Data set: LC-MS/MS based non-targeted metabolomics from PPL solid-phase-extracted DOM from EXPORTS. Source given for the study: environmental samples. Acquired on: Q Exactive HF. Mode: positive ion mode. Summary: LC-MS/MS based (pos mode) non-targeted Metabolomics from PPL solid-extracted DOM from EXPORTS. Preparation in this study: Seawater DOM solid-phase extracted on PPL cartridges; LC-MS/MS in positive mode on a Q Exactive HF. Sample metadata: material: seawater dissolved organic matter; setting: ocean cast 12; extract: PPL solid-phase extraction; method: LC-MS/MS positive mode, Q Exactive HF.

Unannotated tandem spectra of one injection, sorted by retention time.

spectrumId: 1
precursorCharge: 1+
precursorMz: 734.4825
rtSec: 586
mz_values: [74.097,147.186,183.162,185.159,218.760,239.842,303.334,637.245,715.056]
intensity_values: [1000,94,478,426,216,56,78,60,50]

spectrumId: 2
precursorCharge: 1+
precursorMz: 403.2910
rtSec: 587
mz_values: [74.097,82.945,183.162,185.160,219.835,219.860,343.131,345.127,357.159,375.168,398.185]
intensity_values: [1000,50,72,41,43,68,231,42,49,430,124]

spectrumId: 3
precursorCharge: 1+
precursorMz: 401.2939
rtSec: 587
mz_values: [74.097,80.949,147.186,183.162,343.132]
intensity_values: [1000,153,46,154,645]

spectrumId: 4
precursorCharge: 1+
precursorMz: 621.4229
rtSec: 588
mz_values: [74.097,147.186,183.162,185.159,621.417]
intensity_values: [1000,93,478,128,57]

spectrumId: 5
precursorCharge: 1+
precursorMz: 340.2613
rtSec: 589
mz_values: [57.071,74.097,98.985]
intensity_values: [121,1000,413]

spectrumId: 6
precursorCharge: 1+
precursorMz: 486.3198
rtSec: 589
mz_values: [57.071,71.207,74.097,115.076,141.704,224.506]
intensity_values: [135,50,1000,345,46,60]

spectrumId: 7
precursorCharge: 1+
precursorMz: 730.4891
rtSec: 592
mz_values: [74.097,147.186,183.163,185.160,650.452]
intensity_values: [1000,125,731,161,69]

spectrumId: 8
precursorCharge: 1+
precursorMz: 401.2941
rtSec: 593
mz_values: [57.070,74.097,80.948,147.186,183.163,343.132]
intensity_values: [46,1000,231,42,122,912]

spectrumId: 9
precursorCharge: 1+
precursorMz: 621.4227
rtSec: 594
mz_values: [74.097,147.186,183.162,185.160,621.419]
intensity_values: [1000,93,442,100,167]

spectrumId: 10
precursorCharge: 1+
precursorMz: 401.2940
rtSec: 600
mz_values: [74.097,80.948,183.162,221.856,343.132,401.288]
intensity_values: [1000,172,106,41,749,224]

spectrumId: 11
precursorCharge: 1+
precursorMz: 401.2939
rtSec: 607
mz_values: [57.070,74.097,80.948,183.163,219.829,343.132,401.290]
intensity_values: [46,1000,147,104,95,663,137]

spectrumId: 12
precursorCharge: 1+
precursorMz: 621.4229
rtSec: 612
mz_values: [74.097,147.185,183.162,185.159]
intensity_values: [1000,111,509,111]

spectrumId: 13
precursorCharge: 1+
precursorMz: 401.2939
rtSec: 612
mz_values: [57.070,74.097,80.948,147.186,183.163,217.803,343.131]
intensity_values: [44,1000,105,50,155,61,325]

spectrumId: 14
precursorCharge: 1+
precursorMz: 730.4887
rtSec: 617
mz_values: [74.097,147.186,183.162,185.160,220.072]
intensity_values: [1000,133,830,136,62]

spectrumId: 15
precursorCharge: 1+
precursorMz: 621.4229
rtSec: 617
mz_values: [74.097,147.186,183.162,185.159,217.017,303.326]
intensity_values: [1000,104,520,116,122,42]

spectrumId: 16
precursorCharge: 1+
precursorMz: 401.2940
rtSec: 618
mz_values: [74.097,80.949,147.185,183.163,343.131]
intensity_values: [1000,46,49,102,211]

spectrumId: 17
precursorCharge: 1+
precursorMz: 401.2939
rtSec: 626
mz_values: [57.071,74.097,183.162,217.002,343.132]
intensity_values: [46,1000,128,107,127]

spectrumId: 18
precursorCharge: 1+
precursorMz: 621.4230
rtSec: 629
mz_values: [74.097,147.185,183.162,185.159]
intensity_values: [1000,105,568,145]

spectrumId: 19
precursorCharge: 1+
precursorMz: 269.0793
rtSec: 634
mz_values: [69.071,83.086,93.070,95.086,142.939,187.112,269.079]
intensity_values: [59,58,46,47,1000,44,403]

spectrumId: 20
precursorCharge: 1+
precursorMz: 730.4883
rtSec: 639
mz_values: [74.097,147.186,183.162,185.159,292.230]
intensity_values: [1000,125,810,150,40]

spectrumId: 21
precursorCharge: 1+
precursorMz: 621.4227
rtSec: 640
mz_values: [74.097,147.186,183.162,185.159,217.774]
intensity_values: [1000,131,615,136,111]

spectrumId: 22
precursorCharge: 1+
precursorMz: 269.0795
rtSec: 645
mz_values: [69.070,142.939,185.132,189.919,213.163,269.079]
intensity_values: [44,1000,49,41,44,398]

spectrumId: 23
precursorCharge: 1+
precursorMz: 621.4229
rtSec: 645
mz_values: [74.097,147.186,183.162,185.160]
intensity_values: [1000,104,516,128]

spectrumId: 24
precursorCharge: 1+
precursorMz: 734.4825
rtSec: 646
mz_values: [74.097,147.186,183.162,185.159,303.321]
intensity_values: [1000,126,449,425,41]

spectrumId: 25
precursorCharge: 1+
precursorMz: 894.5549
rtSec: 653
mz_values: [74.097,147.186,183.162,185.159,292.228,294.225,303.321,401.294,403.292]
intensity_values: [809,150,1000,290,56,54,42,150,219]

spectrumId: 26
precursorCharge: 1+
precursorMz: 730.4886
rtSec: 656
mz_values: [74.097,147.186,183.162,185.159,292.228]
intensity_values: [1000,127,802,171,47]

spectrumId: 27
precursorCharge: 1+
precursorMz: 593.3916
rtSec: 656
mz_values: [74.097,147.186,183.162,185.160,303.334,310.309]
intensity_values: [1000,86,328,100,58,77]

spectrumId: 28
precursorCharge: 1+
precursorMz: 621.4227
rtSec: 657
mz_values: [74.097,147.186,183.162,185.159]
intensity_values: [1000,102,546,130]

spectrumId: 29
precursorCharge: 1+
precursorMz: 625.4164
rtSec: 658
mz_values: [74.097,147.186,183.162,185.159]
intensity_values: [1000,90,265,400]

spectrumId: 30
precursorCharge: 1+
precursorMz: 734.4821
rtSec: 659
mz_values: [74.097,147.186,183.162,185.159]
intensity_values: [1000,133,518,483]

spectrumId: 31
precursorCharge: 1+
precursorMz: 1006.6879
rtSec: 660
mz_values: [74.097,183.163,217.985,386.272,459.361]
intensity_values: [1000,55,79,121,227]

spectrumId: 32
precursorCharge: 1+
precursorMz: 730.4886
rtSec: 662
mz_values: [74.097,147.186,183.162,185.159,292.228]
intensity_values: [1000,125,829,158,47]

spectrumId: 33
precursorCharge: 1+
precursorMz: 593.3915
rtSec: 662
mz_values: [74.097,147.186,183.162,185.159,218.901,218.926,303.335,310.309]
intensity_values: [1000,56,451,94,79,122,44,116]

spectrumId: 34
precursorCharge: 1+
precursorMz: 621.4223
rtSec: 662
mz_values: [74.097,147.186,183.162,185.159]
intensity_values: [1000,95,497,113]

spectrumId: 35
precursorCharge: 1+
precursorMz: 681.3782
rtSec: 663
mz_values: [74.097,75.100,132.055,134.052,183.163,205.144]
intensity_values: [1000,52,273,121,52,43]

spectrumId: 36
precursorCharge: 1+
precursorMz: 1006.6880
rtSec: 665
mz_values: [74.097,386.272,459.361]
intensity_values: [1000,133,219]

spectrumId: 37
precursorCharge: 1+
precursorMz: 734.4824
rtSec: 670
mz_values: [74.097,75.101,147.186,183.162,185.160]
intensity_values: [1000,41,109,530,530]

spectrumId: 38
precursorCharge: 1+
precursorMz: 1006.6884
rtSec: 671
mz_values: [74.097,303.332,386.273,459.362]
intensity_values: [1000,60,114,207]

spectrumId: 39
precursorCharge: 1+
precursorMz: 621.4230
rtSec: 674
mz_values: [74.097,147.186,183.162,185.159]
intensity_values: [1000,80,496,119]

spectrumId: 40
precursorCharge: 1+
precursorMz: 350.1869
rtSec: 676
mz_values: [61.305,67.406,74.097,90.769,96.079,107.804,132.055]
intensity_values: [58,64,1000,51,156,56,586]

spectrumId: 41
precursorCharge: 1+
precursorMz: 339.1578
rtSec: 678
mz_values: [52.917,74.098,138.960,141.944,142.939,156.064,219.186,219.212,243.882,303.339,339.156]
intensity_values: [47,50,59,49,1000,56,96,159,51,57,396]

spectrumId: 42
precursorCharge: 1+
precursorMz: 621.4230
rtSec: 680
mz_values: [74.097,147.186,183.162,185.159,303.347]
intensity_values: [1000,74,505,139,41]

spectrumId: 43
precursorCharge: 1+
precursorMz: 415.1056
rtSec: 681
mz_values: [74.097,80.949,303.320,357.147,398.175]
intensity_values: [53,212,44,1000,67]

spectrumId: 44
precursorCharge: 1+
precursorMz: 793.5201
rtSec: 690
mz_values: [74.097,335.165,357.147,376.192]
intensity_values: [570,1000,70,149]

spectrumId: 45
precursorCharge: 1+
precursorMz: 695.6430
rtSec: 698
mz_values: [74.097,174.157,255.754,276.302,357.149,531.650,695.642]
intensity_values: [137,45,45,43,105,51,1000]

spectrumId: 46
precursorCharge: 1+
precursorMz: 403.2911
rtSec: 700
mz_values: [74.097,80.949,82.945,100.038,100.935,183.163,221.033,303.335,375.225]
intensity_values: [1000,105,49,52,56,79,66,149,65]

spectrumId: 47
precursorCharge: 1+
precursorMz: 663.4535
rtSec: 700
mz_values: [57.071,74.097,251.047,327.078,383.141,439.203,495.266,551.329,607.394,663.462]
intensity_values: [207,41,40,356,481,658,1000,339,81,116]

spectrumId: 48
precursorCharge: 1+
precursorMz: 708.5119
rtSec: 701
mz_values: [57.071,80.948,101.867,327.079,331.098,357.146,383.140,439.204,495.266,551.251,551.330,607.394,663.451]
intensity_values: [159,60,44,174,46,88,445,587,1000,58,547,323,89]

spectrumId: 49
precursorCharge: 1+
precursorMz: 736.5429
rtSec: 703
mz_values: [57.071,74.097,383.141,439.203,495.266,551.328]
intensity_values: [132,1000,48,67,104,57]

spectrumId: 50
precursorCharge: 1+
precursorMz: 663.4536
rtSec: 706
mz_values: [55.028,57.071,74.097,327.078,383.141,439.203,495.266,551.328,607.388]
intensity_values: [44,207,64,303,505,589,1000,375,77]

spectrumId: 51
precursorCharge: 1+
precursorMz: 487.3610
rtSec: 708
mz_values: [50.001,64.978,74.097,80.948,122.870,216.954,303.325,371.162,487.362]
intensity_values: [34,56,247,54,34,281,73,50,1000]

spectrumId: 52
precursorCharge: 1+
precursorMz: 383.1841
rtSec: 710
mz_values: [62.982,128.141,142.939,303.321,383.184]
intensity_values: [25,22,507,34,1000]

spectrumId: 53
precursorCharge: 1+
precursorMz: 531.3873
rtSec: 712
mz_values: [80.948,208.199,303.331,307.777,357.147,531.387]
intensity_values: [144,52,149,55,405,1000]

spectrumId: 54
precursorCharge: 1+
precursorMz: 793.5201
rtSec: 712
mz_values: [74.097,240.297,275.266,335.165,357.148,376.192,479.460]
intensity_values: [490,57,54,1000,191,117,58]

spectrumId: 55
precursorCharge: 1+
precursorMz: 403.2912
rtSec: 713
mz_values: [74.097,80.948,217.104,252.958,303.323]
intensity_values: [1000,104,270,45,66]

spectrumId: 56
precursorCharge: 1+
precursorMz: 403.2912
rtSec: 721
mz_values: [74.097,80.948,82.945,90.977,110.909,207.175,230.025,303.333]
intensity_values: [1000,145,96,69,48,51,49,94]

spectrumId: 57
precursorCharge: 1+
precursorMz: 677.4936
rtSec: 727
mz_values: [57.071,74.097,357.147,409.174]
intensity_values: [44,1000,65,103]

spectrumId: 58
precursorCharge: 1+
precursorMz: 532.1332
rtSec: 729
mz_values: [62.982,74.097,129.988,219.169,303.332,357.147,398.173]
intensity_values: [42,143,69,115,44,1000,48]

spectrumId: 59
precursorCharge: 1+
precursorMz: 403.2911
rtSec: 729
mz_values: [74.097,77.016,80.948,82.945,90.977,100.941,126.084,136.937,183.163,220.755,220.777,373.082]
intensity_values: [1000,62,187,138,76,61,60,63,98,66,150,61]

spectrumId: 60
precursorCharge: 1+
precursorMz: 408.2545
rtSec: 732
mz_values: [57.071,74.097,115.082,218.206,218.232,231.959,248.137,286.710,303.317,335.163,383.267]
intensity_values: [56,1000,56,144,136,55,57,58,85,231,61]

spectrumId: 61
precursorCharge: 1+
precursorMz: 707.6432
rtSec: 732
mz_values: [74.042,74.097,83.035,85.103,98.000,219.201,219.226,262.874,357.147,470.501,541.308,707.641]
intensity_values: [41,124,46,45,41,94,93,49,120,51,49,1000]

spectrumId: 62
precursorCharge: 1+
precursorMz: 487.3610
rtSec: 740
mz_values: [64.978,74.097,218.763,239.953,303.326,487.362]
intensity_values: [40,140,37,38,70,1000]

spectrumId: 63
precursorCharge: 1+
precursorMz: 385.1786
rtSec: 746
mz_values: [53.983,128.018,174.883,280.262,385.182]
intensity_values: [75,85,97,96,1000]

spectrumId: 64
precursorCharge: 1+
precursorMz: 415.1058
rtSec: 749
mz_values: [80.948,303.323,357.147,398.174]
intensity_values: [264,41,1000,58]

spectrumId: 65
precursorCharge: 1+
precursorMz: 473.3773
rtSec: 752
mz_values: [57.071,74.097,80.948,218.046,303.339,357.147]
intensity_values: [105,1000,200,130,65,300]

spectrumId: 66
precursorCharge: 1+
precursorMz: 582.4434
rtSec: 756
mz_values: [74.097,84.986,187.825,255.305,303.320]
intensity_values: [1000,62,52,65,124]

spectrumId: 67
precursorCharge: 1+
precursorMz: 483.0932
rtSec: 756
mz_values: [80.948,90.977,279.743,357.147]
intensity_values: [190,97,56,1000]

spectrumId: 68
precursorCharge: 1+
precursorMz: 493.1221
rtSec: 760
mz_values: [54.010,74.097,149.877,170.843,218.202,218.228,303.330,357.147,398.170,413.324]
intensity_values: [44,91,48,43,142,94,54,1000,44,450]

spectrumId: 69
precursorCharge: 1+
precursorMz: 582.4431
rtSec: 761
mz_values: [52.980,57.071,74.097,93.981,116.955,134.099,162.888,229.920,303.309,303.343,366.254]
intensity_values: [45,48,1000,47,48,59,53,59,59,56,52]

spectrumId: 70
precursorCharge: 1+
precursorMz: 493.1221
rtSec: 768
mz_values: [74.097,86.010,357.147,357.197,391.282,398.167,413.325]
intensity_values: [102,53,1000,51,55,64,333]

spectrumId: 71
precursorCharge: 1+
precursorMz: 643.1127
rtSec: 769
mz_values: [74.097,90.977,108.108,303.333,371.163,412.192,439.154,614.709]
intensity_values: [46,135,40,105,1000,68,98,41]

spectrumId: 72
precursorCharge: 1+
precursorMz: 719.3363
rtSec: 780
mz_values: [74.097,216.910,303.340,371.113,371.163,719.332]
intensity_values: [167,210,63,75,1000,99]

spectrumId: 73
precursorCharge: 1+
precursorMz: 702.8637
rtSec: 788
mz_values: [70.896,90.977,129.988,158.964,226.951,294.942,362.923,371.162,373.164,439.149,507.295,575.757]
intensity_values: [49,771,124,614,1000,53,75,468,95,56,48,50]

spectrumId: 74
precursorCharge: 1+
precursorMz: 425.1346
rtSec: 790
mz_values: [216.964,303.326,357.101,357.148]
intensity_values: [398,113,69,1000]

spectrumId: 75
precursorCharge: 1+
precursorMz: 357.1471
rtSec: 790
mz_values: [58.016,87.065,89.887,187.197,217.183,230.254,287.687,303.322,357.147]
intensity_values: [26,30,33,27,181,28,28,56,1000]

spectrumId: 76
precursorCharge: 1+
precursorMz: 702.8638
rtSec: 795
mz_values: [80.948,89.060,90.977,129.988,158.964,164.893,218.919,226.952,265.962,278.202,371.162,373.160,431.119,445.957]
intensity_values: [74,48,832,181,564,43,45,1000,53,53,413,76,65,44]

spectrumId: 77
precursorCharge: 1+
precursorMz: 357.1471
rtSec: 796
mz_values: [69.946,73.047,153.864,303.335,357.147]
intensity_values: [31,35,35,68,1000]

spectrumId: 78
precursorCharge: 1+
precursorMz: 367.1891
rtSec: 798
mz_values: [55.353,55.947,57.465,61.391,62.769,100.534,134.726,142.939,152.729,224.542,262.659,367.187]
intensity_values: [54,51,65,65,62,61,64,1000,71,108,61,432]

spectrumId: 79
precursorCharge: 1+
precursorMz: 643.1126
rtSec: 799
mz_values: [90.977,303.324,371.163,371.215,439.150]
intensity_values: [112,70,1000,49,114]

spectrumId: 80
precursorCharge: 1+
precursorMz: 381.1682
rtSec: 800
mz_values: [73.057,80.949,129.987,199.920,216.953,216.980,303.311,311.158,381.168]
intensity_values: [52,107,75,53,225,219,120,63,1000]

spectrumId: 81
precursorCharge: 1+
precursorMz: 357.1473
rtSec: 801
mz_values: [217.142,303.334,354.269,357.147]
intensity_values: [255,71,38,1000]

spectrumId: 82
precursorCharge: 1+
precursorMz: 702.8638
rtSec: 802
mz_values: [80.948,90.977,129.987,158.964,179.985,226.952,265.962,290.746,294.942,362.927,371.163]
intensity_values: [87,707,126,643,47,1000,65,43,45,48,347]

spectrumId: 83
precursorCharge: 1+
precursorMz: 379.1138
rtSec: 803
mz_values: [90.977,142.939,218.131,303.316,311.085,311.126,352.154]
intensity_values: [48,602,117,45,41,1000,59]

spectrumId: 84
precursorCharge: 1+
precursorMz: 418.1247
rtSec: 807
mz_values: [62.982,74.097,96.007,129.988,142.939,311.127,352.155]
intensity_values: [236,124,48,190,536,1000,68]

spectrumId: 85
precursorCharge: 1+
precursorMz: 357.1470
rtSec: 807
mz_values: [189.898,218.260,222.773,303.303,303.344,357.147]
intensity_values: [54,48,52,99,111,1000]

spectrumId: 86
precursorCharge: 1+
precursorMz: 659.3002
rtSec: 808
mz_values: [142.938,303.331,311.127,371.163,412.189]
intensity_values: [176,50,336,1000,60]

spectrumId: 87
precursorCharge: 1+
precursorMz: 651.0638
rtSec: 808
mz_values: [74.097,90.977,142.939,158.964,216.987,217.014,303.313,311.126,352.151,379.114,447.105]
intensity_values: [44,186,150,75,108,90,57,1000,45,231,58]

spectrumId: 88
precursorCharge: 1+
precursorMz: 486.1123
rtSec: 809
mz_values: [62.982,129.988,142.939,303.336,311.086,311.126]
intensity_values: [159,234,394,53,69,1000]

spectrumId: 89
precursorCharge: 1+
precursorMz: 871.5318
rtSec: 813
mz_values: [217.132,217.158,311.127,707.642,709.662]
intensity_values: [121,49,106,1000,126]

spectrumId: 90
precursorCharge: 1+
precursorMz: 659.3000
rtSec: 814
mz_values: [142.939,303.311,311.127,371.163]
intensity_values: [190,65,344,1000]

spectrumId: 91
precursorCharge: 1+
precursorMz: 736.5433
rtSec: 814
mz_values: [57.071,74.097,311.127,383.142,439.202,495.266]
intensity_values: [152,1000,100,59,49,132]
